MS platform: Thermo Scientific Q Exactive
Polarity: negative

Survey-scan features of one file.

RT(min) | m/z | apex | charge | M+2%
2.90 | 271.625 | 5.6e5 | 2 | -
2.90 | 514.664 | 4.5e5 | 1 | -
2.90 | 331.191 | 2.6e5 | - | -
2.90 | 142.917 | 2.6e5 | - | -
2.90 | 227.059 | 1.6e5 | - | -
2.90 | 317.176 | 1.6e5 | - | -
2.90 | 183.102 | 1.6e5 | - | -
2.90 | 127.040 | 1.5e5 | - | -
2.90 | 171.066 | 1.3e5 | - | -
2.91 | 513.919 | 4.1e5 | - | -
2.91 | 140.919 | 2.5e5 | - | -
2.91 | 211.097 | 2.1e5 | - | -
2.91 | 226.061 | 2.1e5 | - | -
2.91 | 185.082 | 2.0e5 | - | -
2.91 | 431.338 | 1.5e5 | - | -
2.91 | 169.050 | 1.3e5 | - | -
2.91 | 479.373 | 4.5e5 | 1 | -
2.91 | 122.033 | 3.5e5 | - | -
2.91 | 271.119 | 2.3e5 | - | -
2.91 | 99.045 | 1.6e5 | - | -
2.91 | 97.066 | 1.3e5 | - | -
2.91 | 265.144 | 1.2e5 | - | -
2.92 | 241.039 | 4.9e5 | - | -
2.92 | 260.104 | 4.8e5 | - | -
2.92 | 209.045 | 4.1e5 | - | -
2.92 | 241.108 | 1.8e5 | - | -
2.92 | 199.097 | 1.7e5 | - | -
2.92 | 857.517 | 2.4e5 | 1 | -
2.93 | 135.045 | 4.0e5 | - | -
2.93 | 389.037 | 2.6e5 | - | -
2.93 | 885.548 | 2.5e5 | 1 | -
2.93 | 421.155 | 1.9e5 | - | -
2.93 | 365.015 | 1.7e5 | - | -
2.93 | 311.223 | 1.7e5 | - | -
2.93 | 347.207 | 1.3e5 | - | -
2.94 | 206.082 | 2.5e5 | - | -
2.94 | 436.216 | 2.3e5 | - | -
2.94 | 193.070 | 1.6e5 | - | -
2.94 | 217.062 | 1.3e5 | - | -
2.94 | 427.032 | 1.3e5 | - | -
2.94 | 461.181 | 1.2e5 | - | -
2.94 | 449.173 | 5.5e5 | 1 | 36
2.94 | 277.015 | 2.9e5 | - | -
2.94 | 467.314 | 2.8e5 | - | -
2.94 | 391.197 | 1.9e5 | - | -
2.94 | 409.272 | 1.7e5 | - | -
2.94 | 279.013 | 1.4e5 | - | -
2.94 | 333.192 | 1.4e5 | - | -
2.94 | 434.200 | 1.2e5 | - | -
2.95 | 299.026 | 5.4e5 | - | -
2.95 | 146.024 | 3.2e5 | - | -
2.95 | 355.010 | 1.7e5 | - | -
2.95 | 330.134 | 7.5e5 | 2 | -
2.95 | 345.087 | 4.5e5 | - | -
2.95 | 353.014 | 4.2e5 | - | -
2.95 | 408.185 | 3.1e5 | 1 | -
2.95 | 331.142 | 1.9e5 | - | -
2.95 | 504.242 | 1.9e5 | - | -
2.95 | 337.215 | 1.7e5 | - | -
2.95 | 552.330 | 1.7e5 | - | -
2.95 | 287.150 | 1.4e5 | - | -
2.95 | 309.207 | 1.3e5 | - | -
2.95 | 228.044 | 1.2e5 | - | -
2.96 | 194.057 | 1.9e5 | - | -
2.96 | 166.062 | 1.8e5 | - | -
2.96 | 299.186 | 1.7e5 | - | -
2.96 | 511.703 | 1.2e5 | - | -
2.96 | 101.061 | 5.2e5 | - | -
2.96 | 412.217 | 4.9e5 | 1 | -
2.96 | 401.231 | 1.4e5 | - | -
2.97 | 242.176 | 1.0e6 | 1 | -
2.97 | 422.162 | 9.1e5 | 1 | -
2.97 | 285.207 | 8.9e5 | 1 | -
2.97 | 568.362 | 4.8e5 | - | -
2.97 | 661.275 | 4.5e5 | 1 | -
2.97 | 384.185 | 2.1e5 | - | -
2.97 | 225.007 | 1.9e5 | - | -
2.97 | 458.349 | 1.7e5 | - | -
2.97 | 400.180 | 1.7e5 | - | -
2.97 | 278.153 | 1.4e5 | - | -
2.97 | 283.191 | 1.4e5 | - | -
2.97 | 501.665 | 1.4e5 | - | -
2.97 | 160.043 | 1.4e5 | - | -
2.97 | 434.162 | 1.2e5 | - | -
2.97 | 317.161 | 6.4e5 | 1 | -
2.97 | 305.161 | 6.0e5 | 1 | -
2.97 | 451.214 | 3.9e5 | 1 | -
2.97 | 331.176 | 3.8e5 | - | -
2.97 | 325.202 | 3.0e5 | - | -
2.97 | 597.305 | 2.7e5 | - | -
2.97 | 524.657 | 2.2e5 | 2 | -
2.97 | 540.330 | 2.2e5 | 1 | -
2.97 | 367.213 | 2.2e5 | - | -
2.97 | 406.433 | 2.1e5 | - | -
2.97 | 181.077 | 1.8e5 | - | -
2.97 | 537.665 | 1.8e5 | 2 | -
2.97 | 200.050 | 1.5e5 | - | -
2.97 | 273.171 | 1.5e5 | - | -
2.97 | 341.137 | 1.3e5 | - | -
2.97 | 311.186 | 1.3e5 | - | -
2.97 | 190.054 | 1.2e5 | - | -
2.97 | 522.253 | 1.2e5 | - | -
2.98 | 427.169 | 9.7e5 | 1 | 29
2.98 | 568.268 | 8.1e5 | 1 | -
2.98 | 462.286 | 7.5e5 | 1 | -
2.98 | 595.288 | 6.4e5 | 1 | -
2.98 | 257.176 | 6.0e5 | 1 | -
2.98 | 628.362 | 5.4e5 | 1 | -
2.98 | 604.319 | 5.4e5 | 1 | 33
2.98 | 643.288 | 4.8e5 | 1 | -
2.98 | 544.268 | 4.4e5 | 1 | -
2.98 | 584.356 | 3.3e5 | - | -
2.98 | 319.176 | 3.1e5 | - | -
2.98 | 174.056 | 2.9e5 | - | -
2.98 | 645.304 | 2.2e5 | 1 | -
2.98 | 428.211 | 2.0e5 | - | -
2.98 | 509.344 | 1.9e5 | - | -
2.98 | 378.132 | 1.8e5 | - | -
2.98 | 271.191 | 1.6e5 | - | -
2.98 | 315.181 | 1.6e5 | - | -
2.98 | 385.223 | 1.6e5 | - | -
2.98 | 606.284 | 1.6e5 | - | -
2.98 | 608.300 | 1.6e5 | - | -
2.98 | 383.208 | 1.5e5 | - | -
2.98 | 319.027 | 1.5e5 | - | -
2.98 | 460.270 | 1.3e5 | - | -
2.98 | 229.144 | 1.3e5 | - | -
2.98 | 277.144 | 1.3e5 | - | -
2.98 | 454.111 | 1.2e5 | - | -
2.98 | 255.160 | 1.2e5 | - | -
2.98 | 482.258 | 1.2e5 | - | -
2.98 | 513.665 | 1.2e5 | - | -
2.98 | 132.868 | 1.2e5 | - | -
2.98 | 524.299 | 1.0e6 | 1 | 41
2.98 | 476.278 | 9.4e5 | 1 | -
2.98 | 478.294 | 7.0e5 | 1 | -
2.98 | 632.300 | 6.3e5 | - | -
2.98 | 528.309 | 4.6e5 | 1 | -
2.98 | 620.336 | 4.3e5 | 1 | -
2.98 | 544.317 | 4.1e5 | 1 | 34
2.98 | 504.310 | 3.0e5 | - | -
2.98 | 525.665 | 2.8e5 | 2 | -
2.98 | 435.252 | 2.8e5 | - | -
2.98 | 571.288 | 2.7e5 | - | -
2.98 | 576.286 | 2.6e5 | - | -
2.98 | 496.267 | 2.5e5 | 1 | -
2.98 | 315.145 | 2.5e5 | - | -
2.98 | 634.317 | 2.5e5 | 1 | -
2.98 | 426.196 | 2.3e5 | - | -
2.98 | 361.181 | 1.9e5 | - | -
2.98 | 481.235 | 1.8e5 | - | -
2.98 | 369.228 | 1.8e5 | - | -
2.98 | 929.529 | 1.7e5 | 1 | 53
2.98 | 933.533 | 1.6e5 | - | -
2.98 | 901.498 | 1.6e5 | 1 | -
2.98 | 243.160 | 1.4e5 | - | -
2.98 | 951.543 | 1.4e5 | - | -
2.98 | 245.139 | 1.3e5 | - | -
2.98 | 241.030 | 1.3e5 | - | -
2.98 | 474.147 | 1.3e5 | - | -
2.98 | 353.233 | 1.3e5 | - | -
2.98 | 663.291 | 1.2e5 | - | -
2.98 | 552.308 | 1.2e5 | - | -
2.99 | 481.313 | 1.1e6 | - | -
2.99 | 172.098 | 9.0e5 | - | -
2.99 | 178.051 | 5.2e5 | - | -
2.99 | 167.061 | 2.1e5 | - | -
2.99 | 405.909 | 2.0e5 | - | -
2.99 | 453.132 | 1.8e5 | - | -
2.99 | 159.066 | 1.6e5 | - | -
2.99 | 506.325 | 1.6e5 | - | -
2.99 | 569.365 | 1.6e5 | - | -
2.99 | 231.124 | 1.4e5 | - | -
2.99 | 488.091 | 1.2e5 | - | -
2.99 | 159.056 | 9.5e5 | 1 | -
2.99 | 158.082 | 4.4e5 | - | -
2.99 | 285.126 | 1.8e5 | - | -
2.99 | 514.673 | 1.3e5 | - | -
2.99 | 190.051 | 1.2e5 | - | -
3.00 | 498.263 | 5.7e5 | 1 | -
3.00 | 260.044 | 2.9e5 | - | -
3.00 | 398.104 | 2.2e5 | - | -
3.00 | 224.165 | 1.9e5 | - | -
3.00 | 117.056 | 1.5e5 | - | -
3.00 | 204.066 | 5.7e5 | - | -
3.00 | 508.341 | 5.6e5 | - | -
3.00 | 433.236 | 5.0e5 | 1 | -
3.00 | 515.102 | 4.9e5 | 1 | -
3.00 | 307.112 | 4.6e5 | - | -
3.00 | 199.805 | 3.7e5 | - | -
3.00 | 518.101 | 3.4e5 | - | -
3.00 | 457.236 | 3.4e5 | - | -
3.00 | 103.040 | 2.9e5 | - | -
3.00 | 697.356 | 2.6e5 | - | -
3.00 | 409.236 | 2.4e5 | - | -
3.00 | 633.305 | 2.2e5 | - | -
3.00 | 482.315 | 1.9e5 | - | -
3.00 | 406.424 | 1.9e5 | - | -
3.00 | 338.012 | 1.7e5 | - | -
3.00 | 242.103 | 1.5e5 | - | -
3.00 | 485.091 | 1.4e5 | - | -
3.00 | 816.575 | 1.3e5 | - | -
3.01 | 147.066 | 5.8e5 | - | -
3.01 | 218.103 | 3.7e5 | - | -
3.01 | 231.077 | 2.6e5 | - | -
3.01 | 225.071 | 2.0e5 | - | -
3.01 | 166.018 | 1.9e5 | - | -
3.01 | 502.274 | 1.8e5 | - | -
3.01 | 454.284 | 1.5e5 | - | -
3.01 | 131.035 | 1.5e5 | - | -
3.01 | 259.039 | 1.3e5 | - | -
3.01 | 258.055 | 1.0e6 | 1 | -
3.01 | 294.032 | 4.4e5 | - | -
3.01 | 273.066 | 4.2e5 | - | -
3.01 | 303.146 | 3.7e5 | - | -
3.01 | 180.078 | 3.5e5 | - | -
3.01 | 296.029 | 1.7e5 | - | -
3.01 | 111.020 | 1.3e5 | - | -
3.02 | 115.040 | 4.7e5 | - | -
3.02 | 98.025 | 4.1e5 | - | -
3.02 | 143.071 | 1.7e5 | - | -
3.02 | 865.578 | 1.2e5 | - | -
3.03 | 261.055 | 5.2e5 | - | -
3.03 | 309.043 | 3.0e5 | - | -
3.03 | 99.009 | 2.8e5 | - | -
3.03 | 272.035 | 2.0e5 | - | -
3.03 | 341.033 | 1.7e5 | - | -
3.03 | 225.051 | 1.3e5 | - | -
3.03 | 300.067 | 1.3e5 | - | -
3.03 | 305.056 | 3.0e5 | - | -
3.03 | 286.050 | 1.6e5 | - | -
3.03 | 89.969 | 1.5e5 | - | -
3.04 | 134.047 | 8.2e5 | - | -
3.04 | 73.029 | 9.6e5 | - | -
3.04 | 160.842 | 9.4e5 | - | -
3.04 | 162.839 | 9.0e5 | - | -
3.04 | 164.836 | 3.0e5 | - | -
3.04 | 371.104 | 1.6e5 | - | -
3.05 | 130.087 | 5.9e5 | - | -
3.05 | 226.083 | 1.4e5 | - | -
3.05 | 220.971 | 1.4e5 | - | -
3.05 | 227.067 | 1.4e5 | - | -
3.05 | 256.040 | 2.7e5 | - | -
3.05 | 442.144 | 2.5e5 | 1 | -
3.05 | 87.972 | 1.9e5 | - | -
3.05 | 405.908 | 1.8e5 | - | -
3.05 | 301.982 | 1.4e5 | - | -
3.06 | 142.973 | 3.7e5 | - | -
3.06 | 106.041 | 1.3e5 | - | -
3.06 | 248.979 | 1.2e5 | - | -
3.06 | 193.979 | 3.4e5 | - | -
3.06 | 197.973 | 2.0e5 | - | -
3.06 | 115.003 | 1.2e5 | - | -
3.07 | 99.009 | 2.1e5 | - | -
3.07 | 116.972 | 1.7e5 | - | -
3.07 | 162.842 | 1.4e5 | - | -
3.07 | 128.035 | 1.3e5 | - | -
3.07 | 144.970 | 1.2e5 | - | -
3.07 | 140.976 | 3.8e5 | - | -
3.07 | 123.902 | 1.4e5 | - | -
3.08 | 195.976 | 4.0e5 | - | -
3.08 | 405.900 | 1.3e5 | - | -
3.09 | 75.008 | 7.5e5 | - | -
3.11 | 105.989 | 2.5e5 | - | -
3.11 | 406.427 | 1.4e5 | - | -
3.12 | 252.978 | 2.3e5 | - | -
3.12 | 208.934 | 8.0e5 | - | -
3.12 | 250.981 | 6.1e5 | - | -
3.12 | 405.904 | 1.2e5 | 1 | -
3.12 | 196.994 | 1.2e5 | - | -
3.13 | 116.071 | 2.8e5 | - | -
3.15 | 96.970 | 6.7e5 | - | -
3.15 | 98.967 | 2.5e5 | - | -
3.15 | 135.895 | 2.4e5 | - | -
3.16 | 197.808 | 7.4e5 | - | -
3.16 | 195.811 | 5.9e5 | - | -
3.17 | 276.978 | 4.8e5 | - | -
3.17 | 278.975 | 1.9e5 | - | -
3.17 | 138.875 | 1.4e5 | - | -
3.17 | 179.038 | 8.4e5 | - | -
3.17 | 210.931 | 3.2e5 | - | -
3.17 | 366.161 | 1.8e5 | - | -
3.17 | 312.908 | 1.5e5 | 1 | 39
3.17 | 300.968 | 1.3e5 | - | -
3.18 | 136.877 | 1.4e5 | - | -
3.19 | 136.891 | 6.1e5 | - | -
3.20 | 175.001 | 2.7e5 | - | -
3.20 | 173.004 | 6.7e5 | - | -
3.20 | 130.957 | 1.4e5 | - | -
3.21 | 161.009 | 1.5e5 | - | -
3.22 | 293.028 | 1.2e5 | - | -
3.22 | 172.958 | 1.4e5 | - | -
3.24 | 265.037 | 1.5e5 | - | -
3.27 | 189.004 | 3.0e5 | - | -
3.29 | 216.981 | 4.6e5 | - | -
3.31 | 512.268 | 6.6e5 | 1 | -
3.31 | 473.218 | 1.6e5 | 1 | -
3.34 | 192.066 | 3.2e5 | - | -
3.35 | 864.575 | 3.2e5 | 1 | -
3.36 | 816.531 | 8.7e5 | - | -
3.36 | 840.575 | 5.8e5 | 1 | -
3.36 | 840.531 | 4.5e5 | 1 | -
3.36 | 818.528 | 3.3e5 | 1 | -
3.37 | 195.976 | 4.4e5 | - | -
3.38 | 140.976 | 3.9e5 | - | -
3.38 | 142.973 | 3.6e5 | - | -
3.38 | 193.979 | 3.5e5 | - | -
3.38 | 197.973 | 2.1e5 | - | -
3.38 | 178.051 | 2.0e5 | - | -
3.38 | 87.972 | 1.6e5 | - | -
3.38 | 89.969 | 1.2e5 | - | -
3.38 | 144.970 | 1.2e5 | - | -
3.39 | 817.534 | 4.3e5 | - | -
3.39 | 792.531 | 3.4e5 | 1 | 38
3.39 | 422.162 | 2.6e5 | 1 | -
3.39 | 816.574 | 2.2e5 | 1 | -
3.39 | 844.563 | 1.4e5 | 1 | 41
3.39 | 842.538 | 1.7e5 | - | -
3.40 | 530.279 | 1.9e5 | - | -
3.41 | 500.277 | 3.1e5 | 1 | -
3.41 | 619.288 | 2.2e5 | 1 | -
3.41 | 524.277 | 1.9e5 | 1 | -
3.41 | 464.301 | 2.6e5 | 1 | -
3.42 | 452.277 | 2.1e5 | 1 | -
3.43 | 559.336 | 1.3e5 | - | -
3.43 | 480.309 | 2.2e5 | 1 | -
3.44 | 582.377 | 3.4e5 | 1 | -
3.44 | 558.333 | 4.4e5 | - | -
3.44 | 241.073 | 4.2e5 | - | -
3.44 | 578.301 | 4.2e5 | 1 | 31
3.44 | 108.996 | 2.4e5 | - | -
3.44 | 560.329 | 1.5e5 | 1 | -
3.45 | 602.345 | 3.3e5 | 1 | -
3.45 | 554.301 | 1.5e5 | 1 | -
3.47 | 95.025 | 1.0e6 | 1 | -
3.47 | 554.345 | 3.2e5 | - | -
3.47 | 96.922 | 2.1e5 | - | -
3.47 | 312.908 | 1.6e5 | - | -
3.48 | 530.301 | 4.0e5 | 1 | 33
3.48 | 409.177 | 1.6e5 | - | -
3.49 | 578.345 | 1.4e5 | - | -
3.50 | 406.428 | 3.5e5 | 1 | -
3.50 | 76.970 | 2.2e5 | - | -
3.50 | 138.875 | 1.9e5 | - | -
3.50 | 405.906 | 3.6e5 | 1 | -
3.50 | 406.421 | 2.1e5 | - | -
3.52 | 112.985 | 1.3e5 | - | -
3.53 | 444.139 | 1.2e5 | 1 | -
3.54 | 405.897 | 2.1e5 | - | -
3.54 | 849.317 | 1.6e5 | - | -
3.54 | 366.161 | 3.5e5 | - | -
3.54 | 378.132 | 3.1e5 | - | -
3.55 | 442.143 | 3.9e5 | - | -
3.55 | 330.919 | 2.8e5 | - | -
3.56 | 128.999 | 2.0e5 | - | -
3.57 | 406.434 | 2.9e5 | 1 | -
3.57 | 96.009 | 1.4e5 | - | -
3.57 | 405.911 | 2.4e5 | 1 | -
3.58 | 332.915 | 1.2e5 | - | -
3.59 | 406.421 | 1.7e5 | - | -
3.61 | 87.045 | 4.7e5 | - | -
3.61 | 136.877 | 1.6e5 | - | -
3.61 | 121.040 | 1.6e5 | - | -
3.68 | 130.996 | 1.4e5 | - | -
3.76 | 292.622 | 1.3e5 | 2 | -
3.76 | 280.116 | 1.3e5 | - | -
3.79 | 279.614 | 4.5e5 | - | -
3.85 | 280.622 | 1.3e5 | 2 | -
3.92 | 130.066 | 2.0e5 | - | -
3.94 | 182.825 | 1.4e5 | - | -
3.94 | 135.971 | 2.3e5 | - | -
3.97 | 126.905 | 8.2e5 | - | -
3.97 | 145.048 | 1.4e5 | - | -
3.99 | 227.201 | 2.6e5 | - | -
3.99 | 447.134 | 1.6e5 | 1 | -
4.00 | 83.025 | 3.7e5 | - | -
4.03 | 195.139 | 1.3e5 | 1 | -
4.06 | 329.152 | 5.4e5 | 1 | 32
4.06 | 208.986 | 1.9e5 | - | -
4.06 | 295.609 | 1.9e5 | - | -
4.06 | 221.154 | 1.4e5 | - | -
4.07 | 236.105 | 1.9e5 | 1 | -
4.08 | 199.170 | 4.1e5 | 1 | -
4.08 | 144.035 | 1.4e5 | - | -
4.12 | 189.004 | 1.1e6 | - | -
4.12 | 117.019 | 7.7e5 | 1 | -
4.12 | 161.009 | 4.5e5 | 1 | -
4.12 | 116.004 | 2.9e5 | - | -
4.12 | 118.001 | 2.1e5 | - | -
4.12 | 531.300 | 1.2e5 | - | -
4.13 | 250.001 | 5.3e5 | 1 | -
4.13 | 242.122 | 2.1e5 | - | -
4.13 | 244.137 | 1.3e5 | 1 | -
4.15 | 250.993 | 2.2e5 | - | -
4.16 | 223.997 | 3.4e5 | - | -
4.17 | 264.008 | 1.6e5 | - | -
4.18 | 186.103 | 5.4e5 | - | -
4.19 | 172.040 | 3.0e5 | 1 | -
4.20 | 190.014 | 1.7e5 | - | -
4.20 | 101.024 | 8.4e5 | 1 | -
